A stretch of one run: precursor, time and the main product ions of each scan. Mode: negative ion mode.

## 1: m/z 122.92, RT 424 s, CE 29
* {59.86, 4}
* {60.91, 1}
* {77.87, 7}
* {94.57, 2}
* {104.02, 3}
* {104.90, 4}
* {122.95, 100}

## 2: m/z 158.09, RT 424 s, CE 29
* {112.95, 3}
* {113.87, 1}
* {138.97, 2}
* {140.99, 1}
* {158.05, 100}

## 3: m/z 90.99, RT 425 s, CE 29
* {70.95, 1}
* {89.05, 2}
* {90.77, 100}

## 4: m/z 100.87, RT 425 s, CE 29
* {81.79, 3}
* {100.70, 100}

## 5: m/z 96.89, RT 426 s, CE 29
* {52.70, 3}
* {96.69, 100}

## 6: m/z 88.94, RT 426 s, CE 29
* {70.90, 1}
* {88.73, 100}

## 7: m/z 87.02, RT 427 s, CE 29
* {85.86, 10}
* {86.77, 100}

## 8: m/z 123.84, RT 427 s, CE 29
* {59.71, 2}
* {61.69, 100}
* {78.74, 8}
* {79.69, 75}
* {91.56, 3}
* {92.87, 1}
* {103.96, 3}
* {104.90, 15}
* {105.72, 2}
* {123.91, 33}

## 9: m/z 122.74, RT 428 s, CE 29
* {58.87, 4}
* {59.80, 5}
* {79.06, 1}
* {80.89, 1}
* {93.73, 3}
* {94.80, 2}
* {102.86, 2}
* {103.83, 5}
* {104.79, 6}
* {122.91, 100}

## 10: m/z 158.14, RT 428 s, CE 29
* {96.88, 1}
* {112.88, 2}
* {114.97, 1}
* {128.90, 1}
* {139.14, 1}
* {158.12, 100}

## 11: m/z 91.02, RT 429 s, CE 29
* {72.98, 1}
* {88.80, 2}
* {90.68, 100}

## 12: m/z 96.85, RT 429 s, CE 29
* {52.71, 2}
* {96.78, 100}

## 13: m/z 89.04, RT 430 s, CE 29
* {74.89, 1}
* {88.69, 100}

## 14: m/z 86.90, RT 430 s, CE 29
* {85.98, 21}
* {86.79, 100}

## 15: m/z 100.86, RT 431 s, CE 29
* {73.94, 1}
* {81.82, 3}
* {100.81, 100}

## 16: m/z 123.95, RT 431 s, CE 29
* {59.72, 1}
* {61.67, 100}
* {78.09, 2}
* {79.63, 84}
* {91.91, 2}
* {92.88, 1}
* {103.88, 5}
* {104.84, 8}
* {105.71, 3}
* {123.90, 29}

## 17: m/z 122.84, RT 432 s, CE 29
* {59.87, 4}
* {60.91, 1}
* {77.79, 5}
* {79.86, 3}
* {91.13, 1}
* {93.80, 5}
* {103.80, 5}
* {104.73, 5}
* {122.96, 100}

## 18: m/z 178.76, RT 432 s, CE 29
* {88.81, 4}
* {106.80, 1}
* {112.91, 1}
* {118.92, 3}
* {132.86, 1}
* {134.81, 100}
* {142.83, 3}
* {146.90, 1}
* {148.71, 2}
* {151.01, 2}
* {158.79, 2}
* {160.86, 17}
* {179.06, 1}

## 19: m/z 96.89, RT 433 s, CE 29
* {52.63, 3}
* {96.80, 100}

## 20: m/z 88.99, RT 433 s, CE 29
* {58.03, 1}
* {88.74, 100}

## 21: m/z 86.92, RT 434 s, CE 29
* {85.80, 9}
* {86.69, 100}

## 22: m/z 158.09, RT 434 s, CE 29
* {112.90, 2}
* {114.89, 1}
* {128.83, 1}
* {138.78, 2}
* {139.90, 1}
* {140.71, 2}
* {158.03, 100}

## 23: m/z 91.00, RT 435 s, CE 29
* {58.96, 1}
* {89.01, 2}
* {90.76, 100}

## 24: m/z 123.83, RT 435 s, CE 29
* {61.74, 100}
* {79.55, 76}
* {91.88, 3}
* {103.82, 2}
* {104.87, 6}
* {105.78, 2}
* {123.71, 29}

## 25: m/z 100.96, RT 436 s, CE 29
* {81.90, 3}
* {82.88, 1}
* {100.79, 100}

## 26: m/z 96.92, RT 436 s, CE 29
* {52.68, 3}
* {63.97, 1}
* {96.80, 100}

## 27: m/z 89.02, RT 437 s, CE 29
* {87.71, 7}
* {88.66, 100}

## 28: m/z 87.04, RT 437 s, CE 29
* {85.93, 12}
* {86.66, 100}

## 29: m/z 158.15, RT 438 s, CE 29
* {112.89, 3}
* {113.89, 1}
* {128.85, 1}
* {138.94, 1}
* {140.92, 1}
* {157.98, 100}

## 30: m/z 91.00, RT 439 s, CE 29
* {88.88, 1}
* {90.69, 100}

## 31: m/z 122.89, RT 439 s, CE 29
* {59.73, 4}
* {79.89, 6}
* {103.91, 5}
* {105.00, 7}
* {105.86, 2}
* {122.83, 100}

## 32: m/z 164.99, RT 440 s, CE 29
* {60.83, 13}
* {73.82, 28}
* {74.91, 19}
* {86.80, 9}
* {92.85, 16}
* {100.97, 34}
* {101.83, 100}
* {102.77, 27}
* {115.11, 9}
* {118.11, 9}
* {120.08, 8}
* {120.89, 27}
* {121.96, 12}
* {131.91, 20}
* {132.82, 27}
* {133.91, 13}
* {134.96, 8}
* {135.90, 31}
* {137.00, 80}
* {146.89, 20}
* {148.90, 44}
* {164.94, 16}

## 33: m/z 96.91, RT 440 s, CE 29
* {52.60, 3}
* {96.60, 100}

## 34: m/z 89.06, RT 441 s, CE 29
* {58.90, 1}
* {88.79, 100}

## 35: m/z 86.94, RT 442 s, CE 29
* {85.99, 10}
* {86.76, 100}

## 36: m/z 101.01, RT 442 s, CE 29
* {56.90, 1}
* {72.77, 1}
* {81.86, 2}
* {82.89, 1}
* {100.80, 100}

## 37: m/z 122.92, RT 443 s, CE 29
* {58.96, 1}
* {59.97, 1}
* {61.81, 3}
* {77.85, 7}
* {79.73, 4}
* {93.92, 1}
* {102.98, 1}
* {103.75, 3}
* {104.67, 7}
* {123.00, 100}

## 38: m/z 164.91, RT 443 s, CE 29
* {59.81, 13}
* {60.84, 10}
* {73.20, 9}
* {73.90, 18}
* {74.87, 15}
* {75.83, 8}
* {92.84, 8}
* {100.89, 20}
* {101.81, 94}
* {102.90, 20}
* {114.91, 7}
* {120.04, 9}
* {120.88, 35}
* {121.99, 7}
* {131.83, 16}
* {132.93, 18}
* {133.92, 10}
* {135.91, 32}
* {136.92, 100}
* {146.90, 31}
* {148.83, 47}
* {165.10, 27}

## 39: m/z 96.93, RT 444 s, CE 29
* {52.71, 3}
* {96.66, 100}

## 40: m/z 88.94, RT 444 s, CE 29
* {87.76, 7}
* {88.77, 100}

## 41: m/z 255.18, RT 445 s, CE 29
* {152.95, 5}
* {158.30, 4}
* {160.90, 4}
* {183.12, 10}
* {207.21, 4}
* {209.36, 5}
* {210.44, 13}
* {211.13, 14}
* {211.83, 8}
* {222.24, 9}
* {224.19, 5}
* {226.56, 8}
* {231.76, 5}
* {233.03, 16}
* {236.04, 5}
* {237.20, 24}
* {238.20, 10}
* {240.84, 32}
* {241.44, 16}
* {242.14, 10}
* {247.77, 4}
* {255.43, 100}

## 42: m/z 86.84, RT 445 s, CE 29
* {85.94, 12}
* {86.71, 100}

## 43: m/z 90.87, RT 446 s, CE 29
* {76.99, 1}
* {90.83, 100}

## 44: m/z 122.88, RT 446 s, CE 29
* {77.85, 6}
* {78.88, 1}
* {80.02, 6}
* {93.95, 2}
* {103.80, 6}
* {104.86, 11}
* {122.93, 100}

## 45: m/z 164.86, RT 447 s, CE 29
* {72.78, 8}
* {73.81, 33}
* {74.72, 18}
* {75.71, 14}
* {92.76, 17}
* {100.73, 26}
* {101.82, 87}
* {102.80, 19}
* {114.70, 11}
* {118.15, 7}
* {118.87, 8}
* {120.01, 19}
* {120.73, 36}
* {131.75, 22}
* {132.83, 33}
* {134.06, 11}
* {135.79, 28}
* {136.94, 100}
* {146.08, 9}
* {146.99, 24}
* {148.93, 80}
* {165.00, 38}

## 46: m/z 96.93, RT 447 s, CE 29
* {52.65, 3}
* {96.71, 100}

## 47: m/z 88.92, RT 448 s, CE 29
* {87.78, 10}
* {88.83, 100}

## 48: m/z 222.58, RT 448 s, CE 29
* {133.67, 1}
* {137.22, 2}
* {151.11, 3}
* {158.84, 1}
* {161.04, 7}
* {162.93, 1}
* {176.04, 1}
* {176.98, 9}
* {178.65, 100}
* {179.35, 2}
* {180.17, 3}
* {182.95, 5}
* {190.34, 2}
* {194.29, 2}
* {199.75, 24}
* {204.93, 12}
* {205.56, 4}
* {207.01, 5}
* {208.86, 29}
* {210.68, 2}
* {211.76, 1}
* {217.44, 3}

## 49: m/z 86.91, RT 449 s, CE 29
* {85.90, 11}
* {86.72, 100}

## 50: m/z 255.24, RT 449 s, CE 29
* {84.84, 3}
* {93.69, 2}
* {147.72, 2}
* {154.77, 1}
* {171.24, 5}
* {181.14, 9}
* {193.16, 6}
* {195.33, 2}
* {207.16, 2}
* {211.35, 5}
* {212.85, 6}
* {219.06, 5}
* {228.20, 11}
* {234.05, 12}
* {237.12, 24}
* {237.99, 3}
* {241.20, 18}
* {244.92, 15}
* {247.11, 4}
* {252.02, 8}
* {255.26, 100}

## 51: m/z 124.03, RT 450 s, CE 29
* {59.71, 2}
* {61.66, 100}
* {79.56, 75}
* {91.86, 3}
* {92.96, 2}
* {103.78, 3}
* {104.81, 7}
* {105.70, 3}
* {123.86, 29}

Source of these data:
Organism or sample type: Nicotiana tabacum
Strain: White Burley
Method: LC-MS negative ion mode, Thermo LTQ
Material: leaf
Data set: M-CMV infected Nicotiana tabacum
Accession: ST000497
